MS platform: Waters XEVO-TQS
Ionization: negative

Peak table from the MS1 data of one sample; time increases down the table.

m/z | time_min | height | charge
154.926 | 6.47 | 1.4e6 | -
94.424 | 6.47 | 1.0e6 | -
254.862 | 6.47 | 7.6e5 | -
203.070 | 6.47 | 6.3e5 | -
60.107 | 6.47 | 5.4e5 | -
194.684 | 6.52 | 2.1e6 | -
166.962 | 6.52 | 1.8e6 | -
140.969 | 6.52 | 1.5e6 | -
154.670 | 6.52 | 1.5e6 | -
154.734 | 6.52 | 1.2e6 | -
375.213 | 6.52 | 9.3e5 | -
248.524 | 6.52 | 6.4e5 | -
133.030 | 6.52 | 5.8e5 | -
155.118 | 6.56 | 1.9e6 | -
117.025 | 6.56 | 1.6e6 | -
232.903 | 6.56 | 1.3e6 | -
61.771 | 6.56 | 1.2e6 | -
295.001 | 6.56 | 1.1e6 | -
283.222 | 6.56 | 6.7e5 | -
164.850 | 6.61 | 1.6e6 | -
61.707 | 6.61 | 1.4e6 | -
218.947 | 6.61 | 9.0e5 | -
233.096 | 6.61 | 8.0e5 | -
274.772 | 6.61 | 7.5e5 | -
140.777 | 6.65 | 1.8e6 | -
197.180 | 6.65 | 1.4e6 | -
118.945 | 6.65 | 1.2e6 | -
235.144 | 6.65 | 6.6e5 | -
95.320 | 6.69 | 1.5e6 | -
167.282 | 6.69 | 1.5e6 | -
172.340 | 6.69 | 1.0e6 | -
97.113 | 6.69 | 9.6e5 | -
255.054 | 6.69 | 9.1e5 | -
274.067 | 6.69 | 7.2e5 | -
178.998 | 6.69 | 6.3e5 | -
62.219 | 6.69 | 4.5e5 | -
273.683 | 6.69 | 4.1e5 | -
164.978 | 6.74 | 1.4e6 | -
154.478 | 6.74 | 1.3e6 | -
173.364 | 6.74 | 1.2e6 | -
